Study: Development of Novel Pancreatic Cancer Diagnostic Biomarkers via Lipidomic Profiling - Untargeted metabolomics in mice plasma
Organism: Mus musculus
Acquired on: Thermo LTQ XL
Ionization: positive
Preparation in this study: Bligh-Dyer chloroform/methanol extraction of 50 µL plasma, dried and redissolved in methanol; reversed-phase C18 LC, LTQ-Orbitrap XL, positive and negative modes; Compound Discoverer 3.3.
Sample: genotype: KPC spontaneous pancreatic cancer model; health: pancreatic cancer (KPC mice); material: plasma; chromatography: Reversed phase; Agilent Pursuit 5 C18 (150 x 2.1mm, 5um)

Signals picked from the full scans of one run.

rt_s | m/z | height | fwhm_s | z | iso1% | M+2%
234 | 542.318 | 2.3e6 | 8 | 1 | 31 | -
234 | 214.252 | 2.2e6 | 7 | - | - | -
239 | 255.242 | 1.2e7 | 4 | 1 | 15 | -
240 | 301.140 | 2.7e6 | 9 | - | - | -
240 | 309.250 | 2.2e6 | 4 | - | - | -
242 | 522.352 | 3.6e6 | 3 | - | - | -
245 | 496.337 | 5.2e7 | 6 | 1 | 25 | 4
246 | 337.272 | 7.9e6 | 4 | 1 | 22 | -
246 | 355.282 | 7.6e6 | 5 | - | - | -
246 | 518.319 | 5.0e6 | 7 | 1 | 25 | -
247 | 377.265 | 8.4e6 | 8 | 1 | 21 | -
247 | 230.247 | 9.1e6 | 22 | - | - | -
247 | 280.262 | 1.3e6 | 4 | - | - | -
249 | 242.246 | 1.7e6 | 2 | - | - | -
249 | 522.352 | 1.0e7 | 5 | 1 | 27 | -
249 | 544.335 | 1.7e6 | 3 | - | - | -
251 | 372.309 | 3.4e6 | 5 | - | - | -
251 | 318.314 | 2.3e6 | 9 | - | - | -
252 | 316.320 | 2.3e6 | 13 | - | - | -
253 | 269.258 | 4.5e6 | 4 | - | - | -
255 | 256.262 | 2.0e7 | 4 | 1 | 18 | -
257 | 365.301 | 4.3e6 | 14 | - | - | -
257 | 283.262 | 2.3e6 | 10 | - | - | -
259 | 301.140 | 2.4e6 | 24 | - | - | -
259 | 313.272 | 2.1e6 | 4 | - | - | -
259 | 325.309 | 7.8e6 | 13 | 1 | 21 | -
259 | 510.353 | 2.1e6 | 2 | - | - | -
261 | 304.260 | 2.2e6 | 3 | - | - | -
262 | 282.278 | 1.8e7 | 7 | 1 | 20 | -
262 | 228.231 | 3.8e7 | 4 | 1 | 15 | -
263 | 379.280 | 8.5e6 | 3 | - | - | -
263 | 339.288 | 7.8e6 | 4 | - | - | -
263 | 357.298 | 4.1e6 | 3 | - | - | -
263 | 270.278 | 2.7e6 | 5 | - | - | -
263 | 353.265 | 2.6e6 | 3 | - | - | -
264 | 524.369 | 3.7e6 | 4 | - | - | -
267 | 283.273 | 6.6e7 | 5 | 1 | 18 | -
267 | 240.267 | 3.7e6 | 4 | - | - | -
268 | 337.281 | 2.0e7 | 3 | 1 | 19 | -
268 | 353.255 | 1.8e6 | 2 | - | - | -
270 | 546.351 | 5.2e6 | 5 | 1 | 27 | -
270 | 356.293 | 1.3e6 | 4 | - | - | -
271 | 524.369 | 1.9e7 | 6 | 1 | 29 | -
273 | 298.309 | 4.6e6 | 4 | - | - | -
275 | 79.075 | 1.1e6 | 9 | - | - | -
276 | 242.247 | 6.5e6 | 5 | - | - | -
277 | 228.195 | 3.9e6 | 4 | - | - | -
278 | 270.278 | 1.4e7 | 4 | 1 | 19 | -
281 | 297.289 | 6.0e6 | 4 | - | - | -
282 | 371.100 | 7.1e6 | 6 | - | - | -
282 | 351.297 | 2.6e6 | 2 | - | - | -
283 | 332.293 | 3.1e6 | 4 | - | - | -
283 | 284.293 | 1.1e7 | 5 | 1 | 19 | -
283 | 306.275 | 4.3e6 | 3 | - | - | -
284 | 413.264 | 1.8e7 | 8 | 1 | 25 | -
284 | 391.283 | 2.3e7 | 13 | 1 | 26 | -
285 | 149.023 | 3.9e6 | 17 | - | - | -
285 | 279.158 | 3.4e6 | 22 | - | - | -
287 | 473.316 | 5.4e6 | 4 | - | - | -
287 | 371.314 | 9.6e6 | 8 | 1 | 23 | -
287 | 393.296 | 6.3e6 | 10 | 1 | 24 | -
287 | 310.309 | 3.2e6 | 4 | - | - | -
288 | 358.309 | 2.5e6 | 3 | - | - | -
290 | 312.325 | 3.5e6 | 5 | - | - | -
291 | 298.309 | 1.9e6 | 3 | - | - | -
292 | 256.262 | 6.8e7 | 6 | 1 | 19 | -
296 | 311.304 | 6.6e7 | 6 | 1 | 21 | -
296 | 365.312 | 1.3e7 | 5 | 1 | 21 | -
296 | 621.602 | 1.7e6 | 2 | - | - | -
296 | 268.299 | 3.2e6 | 6 | - | - | -
296 | 381.286 | 2.1e6 | 6 | - | - | -
300 | 301.140 | 2.1e6 | 23 | - | - | -
300 | 230.247 | 8.8e5 | 3 | - | - | -
300 | 244.262 | 8.7e5 | 4 | - | - | -
301 | 419.306 | 2.7e6 | 4 | - | - | -
301 | 281.171 | 1.1e6 | 5 | - | - | -
302 | 326.340 | 7.0e6 | 5 | 1 | 22 | -
304 | 280.262 | 1.1e6 | 3 | - | - | -
304 | 462.144 | 2.0e6 | 4 | - | - | -
304 | 445.118 | 1.6e6 | 6 | - | - | -
304 | 282.278 | 1.1e6 | 12 | - | - | -
306 | 270.278 | 8.7e6 | 6 | 1 | 18 | -
307 | 298.309 | 2.0e7 | 5 | 1 | 20 | -
307 | 320.291 | 1.4e6 | 4 | - | - | -
309 | 407.384 | 7.1e6 | 11 | 1 | 23 | -
309 | 179.063 | 2.1e6 | 31 | - | - | -
309 | 312.325 | 1.8e6 | 5 | - | - | -
309 | 79.075 | 9.9e5 | 11 | - | - | -
310 | 505.343 | 1.3e6 | 3 | - | - | -
314 | 457.340 | 6.1e6 | 9 | 1 | 26 | -
315 | 338.340 | 2.6e7 | 7 | 1 | 22 | -
315 | 323.233 | 4.4e6 | 6 | - | - | -
315 | 98.984 | 2.7e6 | 6 | - | - | -
315 | 211.108 | 1.6e6 | 5 | - | - | -
315 | 869.709 | 1.5e6 | 2 | - | - | -
315 | 435.358 | 4.4e7 | 6 | 1 | 26 | 4
316 | 360.322 | 4.9e6 | 10 | 1 | 20 | -
320 | 366.321 | 2.4e6 | 5 | - | - | -
320 | 340.356 | 7.9e6 | 5 | 1 | 24 | -
322 | 279.158 | 2.3e6 | 16 | - | - | -
322 | 391.282 | 2.0e6 | 12 | - | - | -
322 | 284.293 | 8.8e7 | 5 | 1 | 20 | 2
323 | 421.323 | 2.8e6 | 4 | - | - | -
323 | 149.023 | 1.5e6 | 14 | - | - | -
323 | 405.328 | 1.4e6 | 2 | - | - | -
326 | 298.309 | 2.8e6 | 7 | - | - | -
326 | 536.163 | 1.2e6 | 3 | - | - | -
326 | 400.340 | 1.0e6 | 6 | - | - | -
326 | 281.171 | 1.0e6 | 5 | - | - | -
331 | 242.283 | 4.9e6 | 13 | 1 | 17 | -
334 | 259.189 | 1.3e6 | 4 | - | - | -
337 | 447.342 | 1.6e7 | 21 | 1 | 27 | -
337 | 341.267 | 9.8e5 | 3 | - | - | -
337 | 308.293 | 2.1e6 | 5 | - | - | -
338 | 425.360 | 4.9e7 | 17 | 1 | 29 | 4
340 | 313.236 | 2.0e6 | 15 | - | - | -
340 | 281.210 | 4.0e6 | 16 | - | - | -
340 | 682.631 | 2.7e6 | 17 | 1 | 44 | -
340 | 155.069 | 1.2e6 | 10 | - | - | -
342 | 463.317 | 3.7e6 | 12 | - | - | -
344 | 396.418 | 1.1e6 | 3 | - | - | -
345 | 259.189 | 1.5e6 | 9 | - | - | -
346 | 326.340 | 8.3e5 | 2 | - | - | -
349 | 281.171 | 9.3e5 | 3 | - | - | -
352 | 284.293 | 7.8e5 | 38 | - | - | -
353 | 322.309 | 8.6e5 | 3 | - | - | -
354 | 259.203 | 1.5e6 | 7 | - | - | -
354 | 442.352 | 6.7e6 | 6 | 1 | 23 | -
356 | 312.325 | 2.0e6 | 4 | - | - | -
357 | 413.264 | 7.1e5 | 23 | - | - | -
359 | 258.278 | 3.9e7 | 43 | 1 | 18 | -
359 | 281.171 | 1.6e6 | 25 | - | - | -
359 | 157.083 | 7.8e5 | 26 | - | - | -
360 | 301.140 | 2.9e6 | 34 | - | - | -
360 | 391.283 | 1.1e6 | 35 | - | - | -
360 | 209.051 | 6.7e5 | 25 | - | - | -
362 | 260.284 | 5.1e5 | 8 | - | - | -
363 | 149.023 | 1.4e6 | 35 | - | - | -
363 | 536.429 | 5.0e5 | 10 | - | - | -
366 | 259.189 | 1.7e6 | 25 | - | - | -
369 | 256.262 | 5.0e5 | 15 | - | - | -
372 | 368.350 | 9.1e5 | 13 | - | - | -
373 | 756.552 | 6.4e5 | 4 | - | - | -
378 | 424.449 | 1.3e6 | 5 | - | - | -
383 | 685.432 | 1.1e6 | 8 | - | - | -
383 | 920.721 | 4.5e5 | 2 | - | - | -
384 | 663.450 | 8.6e6 | 6 | 1 | 42 | 10
384 | 782.567 | 1.9e6 | 6 | 1 | 51 | -
384 | 756.551 | 5.8e5 | 4 | - | - | -
385 | 380.356 | 2.1e6 | 7 | - | - | -
385 | 79.075 | 8.1e5 | 45 | - | - | -
386 | 379.353 | 9.7e6 | 7 | - | - | -
386 | 703.571 | 3.1e6 | 4 | 1 | 45 | -
389 | 259.189 | 5.7e5 | 14 | - | - | -
389 | 104.106 | 3.9e5 | 2 | - | - | -
389 | 806.565 | 2.0e6 | 7 | 1 | 51 | -
392 | 135.101 | 3.6e5 | 16 | - | - | -
392 | 301.139 | 3.3e5 | 9 | - | - | -
393 | 149.022 | 3.2e5 | 10 | - | - | -
393 | 122.125 | 3.2e5 | 29 | - | - | -
397 | 782.567 | 2.1e6 | 6 | 1 | 46 | 13
398 | 104.106 | 2.7e5 | 3 | - | - | -
400 | 808.582 | 3.0e5 | 4 | - | - | -
402 | 780.548 | 1.7e5 | 7 | - | - | -
403 | 760.572 | 3.3e5 | 9 | - | - | -
414 | 115.231 | 3.7e5 | 4 | - | - | -
414 | 259.271 | 5.2e5 | 4 | - | - | -
416 | 209.050 | 3.2e5 | 12 | - | - | -
418 | 281.171 | 4.1e5 | 9 | - | - | -
419 | 452.480 | 1.7e6 | 10 | 1 | 32 | -
420 | 259.202 | 7.2e5 | 3 | - | - | -
421 | 104.106 | 6.4e5 | 15 | - | - | -
422 | 369.349 | 1.4e7 | 7 | 1 | 29 | -
422 | 784.581 | 1.5e6 | 8 | 1 | 48 | -
422 | 782.565 | 7.2e5 | 8 | - | - | -
422 | 758.566 | 2.9e6 | 9 | 1 | 48 | -
426 | 301.139 | 1.1e6 | 16 | - | - | -
426 | 279.157 | 9.0e5 | 17 | - | - | -
426 | 391.282 | 5.7e5 | 14 | - | - | -
427 | 259.200 | 8.8e5 | 4 | - | - | -
427 | 768.586 | 4.8e5 | 4 | - | - | -
427 | 259.189 | 9.8e5 | 17 | - | - | -
427 | 149.022 | 7.9e5 | 15 | - | - | -
428 | 284.293 | 3.6e5 | 40 | - | - | -
428 | 281.171 | 5.6e5 | 10 | - | - | -
428 | 259.262 | 5.1e5 | 6 | - | - | -
429 | 272.293 | 1.4e6 | 15 | - | - | -
429 | 259.281 | 6.2e5 | 12 | - | - | -
432 | 834.597 | 7.1e5 | 6 | 1 | 55 | -
432 | 734.566 | 5.0e5 | 5 | - | - | -
437 | 760.582 | 1.4e6 | 6 | 1 | 46 | -
442 | 185.092 | 2.9e5 | 16 | - | - | -
442 | 143.045 | 2.0e5 | 2 | - | - | -
442 | 810.596 | 1.6e6 | 7 | 1 | 46 | 13
443 | 259.189 | 4.9e5 | 4 | - | - | -
444 | 466.495 | 2.0e5 | 3 | - | - | -
445 | 281.171 | 2.1e5 | 6 | - | - | -
448 | 143.045 | 1.9e5 | 5 | - | - | -
448 | 115.215 | 2.4e5 | 4 | - | - | -
448 | 145.815 | 2.0e5 | 5 | - | - | -
451 | 786.597 | 2.2e6 | 17 | 1 | 48 | 12
456 | 421.399 | 4.0e5 | 7 | - | - | -
460 | 808.579 | 2.6e5 | 14 | - | - | -
464 | 195.035 | 3.0e5 | 12 | - | - | -
465 | 122.125 | 3.2e5 | 36 | - | - | -
467 | 115.202 | 3.4e5 | 3 | - | - | -
468 | 157.083 | 3.6e5 | 17 | - | - | -
469 | 480.511 | 5.3e6 | 12 | 1 | 35 | -
473 | 259.262 | 5.6e5 | 19 | - | - | -
473 | 135.101 | 5.0e5 | 46 | - | - | -
475 | 104.106 | 5.2e5 | 27 | - | - | -
477 | 259.281 | 4.7e5 | 4 | - | - | -
479 | 270.314 | 5.7e6 | 16 | 1 | 20 | -
490 | 104.106 | 6.0e5 | 4 | - | - | -
496 | 788.612 | 5.3e5 | 5 | - | - | -
498 | 494.527 | 1.1e6 | 21 | - | - | -
501 | 259.263 | 6.4e5 | 11 | - | - | -
506 | 461.354 | 4.6e5 | 4 | - | - | -
508 | 564.459 | 4.8e5 | 4 | - | - | -
509 | 286.309 | 3.7e7 | 74 | 1 | 20 | 2
511 | 79.075 | 6.2e5 | 6 | - | - | -
513 | 104.106 | 7.6e5 | 24 | - | - | -
516 | 279.158 | 1.7e6 | 285 | - | - | -
516 | 259.281 | 7.4e5 | 7 | - | - | -
520 | 259.189 | 1.6e6 | 63 | - | - | -
521 | 149.022 | 1.3e6 | 567 | - | - | -
524 | 647.456 | 1.4e6 | 10 | - | - | -
524 | 259.200 | 1.3e6 | 5 | - | - | -
527 | 259.281 | 7.4e5 | 7 | - | - | -
527 | 648.460 | 6.3e5 | 5 | - | - | -
528 | 104.106 | 8.7e5 | 8 | - | - | -
530 | 508.542 | 7.7e6 | 11 | 1 | 34 | -
530 | 482.951 | 1.0e6 | 100 | - | - | -
530 | 259.189 | 1.4e6 | 6 | - | - | -
532 | 104.106 | 9.1e5 | 3 | - | - | -
532 | 259.263 | 8.1e5 | 6 | - | - | -
534 | 143.045 | 5.3e5 | 4 | - | - | -
534 | 259.201 | 1.2e6 | 3 | - | - | -
536 | 259.189 | 1.4e6 | 3 | - | - | -
540 | 259.202 | 1.3e6 | 18 | - | - | -
540 | 259.281 | 9.6e5 | 28 | - | - | -
545 | 463.445 | 1.7e7 | 11 | 1 | 28 | -
547 | 272.293 | 6.1e5 | 5 | - | - | -
548 | 309.202 | 5.7e5 | 8 | - | - | -
550 | 104.106 | 6.9e5 | 8 | - | - | -
555 | 813.681 | 5.4e5 | 6 | - | - | -
557 | 483.453 | 5.4e5 | 3 | - | - | -
560 | 104.106 | 5.5e5 | 3 | - | - | -
562 | 483.453 | 6.2e5 | 14 | - | - | -
564 | 259.200 | 1.1e6 | 7 | - | - | -
564 | 104.106 | 6.5e5 | 11 | - | - | -
567 | 259.189 | 1.2e6 | 3 | - | - | -
573 | 536.574 | 6.0e5 | 9 | - | - | -
574 | 272.293 | 5.2e5 | 13 | - | - | -
583 | 393.295 | 5.5e5 | 3 | - | - | -
587 | 258.278 | 5.6e6 | 150 | - | - | -
593 | 259.281 | 1.0e6 | 25 | - | - | -
593 | 259.203 | 1.3e6 | 25 | - | - | -
599 | 393.296 | 5.7e5 | 15 | - | - | -
607 | 259.201 | 1.2e6 | 10 | - | - | -
609 | 536.574 | 3.6e6 | 16 | 1 | 41 | -
610 | 259.281 | 8.0e5 | 10 | - | - | -
612 | 601.546 | 7.4e5 | 6 | - | - | -
620 | 259.202 | 1.3e6 | 30 | - | - | -
623 | 104.106 | 6.6e5 | 4 | - | - | -
626 | 259.281 | 8.9e5 | 29 | - | - | -
627 | 272.293 | 4.9e5 | 4 | - | - | -
628 | 115.014 | 5.1e5 | 12 | - | - | -
641 | 115.014 | 4.6e5 | 3 | - | - | -
644 | 272.293 | 4.9e5 | 15 | - | - | -
652 | 383.814 | 6.5e5 | 13 | - | - | -
652 | 578.620 | 6.0e5 | 10 | - | - | -
672 | 83.046 | 5.2e5 | 3 | - | - | -
679 | 282.174 | 4.6e5 | 5 | - | - | -
679 | 195.035 | 4.4e5 | 5 | - | - | -
698 | 104.106 | 5.4e5 | 5 | - | - | -
699 | 369.350 | 1.0e6 | 34 | - | - | -
706 | 282.174 | 5.3e5 | 4 | - | - | -
713 | 629.577 | 8.3e5 | 16 | - | - | -
721 | 282.175 | 4.9e5 | 5 | - | - | -
729 | 522.558 | 7.5e5 | 10 | - | - | -
738 | 391.282 | 9.4e5 | 563 | - | - | -
738 | 393.296 | 6.9e5 | 193 | - | - | -
746 | 282.174 | 5.7e5 | 65 | - | - | -
760 | 879.737 | 1.1e6 | 47 | - | - | -
769 | 880.741 | 6.2e5 | 24 | - | - | -
770 | 606.652 | 4.8e5 | 11 | - | - | -
784 | 83.046 | 5.0e5 | 3 | - | - | -
794 | 115.014 | 6.7e5 | 159 | - | - | -
795 | 83.046 | 7.2e5 | 10 | - | - | -
808 | 533.524 | 7.4e6 | 18 | 1 | 32 | -
812 | 369.349 | 3.7e6 | 44 | 1 | 26 | -
812 | 695.569 | 1.9e6 | 36 | 1 | 48 | -
855 | 259.189 | 1.4e6 | 400 | - | - | -
861 | 282.174 | 5.9e5 | 82 | - | - | -
867 | 281.171 | 4.0e6 | 488 | - | - | -
867 | 83.046 | 8.5e5 | 31 | - | - | -
867 | 158.963 | 6.2e5 | 8 | - | - | -
877 | 157.083 | 1.5e6 | 509 | - | - | -
878 | 301.139 | 8.3e6 | 487 | 1 | 17 | -
878 | 413.264 | 2.0e6 | 468 | 1 | 24 | -
878 | 393.295 | 7.3e5 | 124 | - | - | -
887 | 365.301 | 1.0e6 | 460 | - | - | -
901 | 309.202 | 9.6e5 | 490 | - | - | -
908 | 83.046 | 5.7e5 | 3 | - | - | -
913 | 83.046 | 8.5e5 | 4 | - | - | -
914 | 171.098 | 6.4e5 | 100 | - | - | -
928 | 83.046 | 6.5e5 | 3 | - | - | -
932 | 369.349 | 4.9e6 | 44 | - | - | -
932 | 209.051 | 1.2e6 | 549 | - | - | -
935 | 83.046 | 7.4e5 | 5 | - | - | -
940 | 671.570 | 4.0e6 | 42 | 1 | 46 | -
940 | 370.353 | 1.4e6 | 43 | - | - | -
961 | 561.555 | 1.2e6 | 22 | - | - | -
984 | 171.098 | 6.3e5 | 77 | - | - | -
991 | 83.046 | 6.5e5 | 11 | - | - | -
991 | 158.963 | 5.4e5 | 9 | - | - | -
997 | 393.295 | 7.0e5 | 101 | - | - | -
997 | 158.963 | 5.0e5 | 7 | - | - | -
1006 | 414.267 | 4.9e5 | 10 | - | - | -
1011 | 282.174 | 5.7e5 | 63 | - | - | -
1011 | 185.092 | 1.6e6 | 454 | - | - | -
1011 | 115.014 | 7.3e5 | 234 | - | - | -
1030 | 414.267 | 4.7e5 | 8 | - | - | -
1030 | 100.998 | 4.4e5 | 5 | - | - | -
1035 | 143.045 | 1.2e6 | 441 | - | - | -
1043 | 195.035 | 7.6e5 | 20 | - | - | -
1047 | 466.532 | 7.2e5 | 14 | - | - | -
1047 | 288.288 | 4.1e5 | 5 | - | - | -
1050 | 135.101 | 4.3e5 | 16 | - | - | -
1057 | 226.950 | 3.5e6 | 13 | - | - | -
1057 | 158.963 | 2.4e6 | 13 | - | - | -
1057 | 134.117 | 5.8e5 | 11 | - | - | -
1059 | 118.122 | 5.0e5 | 15 | - | - | -
1060 | 90.976 | 1.2e6 | 14 | - | - | -
1060 | 83.046 | 1.2e6 | 17 | - | - | -
1060 | 294.937 | 6.7e5 | 13 | - | - | -
1060 | 362.925 | 5.4e5 | 11 | - | - | -
1062 | 288.921 | 4.3e5 | 4 | - | - | -
1063 | 220.933 | 5.4e5 | 6 | - | - | -
1065 | 152.946 | 6.6e5 | 16 | - | - | -
1069 | 145.016 | 7.4e6 | 10 | - | - | -
1069 | 205.074 | 6.4e6 | 10 | 1 | 7 | -
1069 | 189.096 | 4.0e6 | 7 | 1 | 12 | -
1069 | 129.039 | 1.0e6 | 7 | - | - | -
1069 | 161.065 | 1.0e6 | 6 | - | - | -
1069 | 177.042 | 8.4e5 | 9 | - | - | -
1069 | 274.974 | 5.6e5 | 4 | - | - | -
1069 | 163.027 | 5.4e5 | 6 | - | - | -
1069 | 191.072 | 4.9e5 | 4 | - | - | -
1069 | 191.022 | 8.5e5 | 10 | - | - | -
1075 | 185.092 | 3.9e5 | 40 | - | - | -
1093 | 195.035 | 3.3e5 | 114 | - | - | -
1095 | 288.289 | 2.3e5 | 3 | - | - | -
1112 | 391.282 | 2.4e5 | 3 | - | - | -
1114 | 121.122 | 1.6e7 | 57 | - | - | -
1117 | 121.122 | 1.4e7 | 15 | - | - | -
1123 | 177.042 | 2.3e5 | 4 | - | - | -
1123 | 171.098 | 2.5e5 | 19 | - | - | -
1138 | 149.022 | 5.3e5 | 76 | - | - | -
1146 | 171.098 | 2.5e5 | 8 | - | - | -
1155 | 171.098 | 2.7e5 | 6 | - | - | -
1169 | 121.122 | 1.5e7 | 39 | - | - | -
1177 | 121.122 | 1.5e7 | 19 | - | - | -
1181 | 205.085 | 2.6e5 | 7 | - | - | -
